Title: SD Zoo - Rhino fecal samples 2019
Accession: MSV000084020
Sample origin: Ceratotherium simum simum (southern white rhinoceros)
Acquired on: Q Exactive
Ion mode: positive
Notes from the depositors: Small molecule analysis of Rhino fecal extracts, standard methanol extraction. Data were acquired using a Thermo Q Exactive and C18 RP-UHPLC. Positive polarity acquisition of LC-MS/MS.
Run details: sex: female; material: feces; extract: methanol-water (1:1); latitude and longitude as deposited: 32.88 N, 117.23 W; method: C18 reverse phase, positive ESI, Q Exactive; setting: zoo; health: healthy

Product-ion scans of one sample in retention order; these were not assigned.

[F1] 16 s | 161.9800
#M/Z	norm. int.
157.9754	8
156.9747	100
138.9638	6
133.0345	9
98.0602	3

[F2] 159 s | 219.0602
#M/Z	norm. int.
219.0605	100
209.0764	12
204.0468	3
175.0728	11
173.0592	4
159.1164	4
130.0413	3
119.0854	4

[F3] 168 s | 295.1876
#M/Z	norm. int.
295.1881	100
273.2831	6
135.0491	6

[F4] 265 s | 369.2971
#M/Z	norm. int.
369.2981	100
121.8620	6
91.0014	6
50.0351	6

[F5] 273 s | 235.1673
#M/Z	norm. int.
235.1671	100
230.9577	8
217.1586	10
212.9458	7
190.0500	5
189.1645	5
189.0433	8
171.0336	8
147.1171	4
143.0855	4
135.1167	6
133.1004	7
121.1012	14
119.0851	6
108.0524	4
107.0854	12
93.0868	4
93.0698	7
84.9597	13
81.0700	7
79.0545	5

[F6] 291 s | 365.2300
#M/Z	norm. int.
365.2289	100
309.2046	7
154.2012	6
107.8775	5
67.0283	5

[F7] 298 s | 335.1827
#M/Z	norm. int.
335.1820	100
161.1311	7
112.8516	6

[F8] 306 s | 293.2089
#M/Z	norm. int.
293.2088	100
275.2018	15
163.1098	8
133.1003	9
106.9529	7
105.0698	8
95.0492	10
81.0700	13
54.0461	5

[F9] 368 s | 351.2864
#M/Z	norm. int.
351.2872	100
293.1376	6
56.0557	4
54.0052	3

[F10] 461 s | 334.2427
#M/Z	norm. int.
334.2423	100
66.0436	13
50.9542	12

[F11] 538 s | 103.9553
#M/Z	norm. int.
97.1023	4
62.9294	100
58.0655	16

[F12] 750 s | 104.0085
#M/Z	norm. int.
99.0032	7
97.0076	100
84.9597	4
78.9972	20
60.9869	9
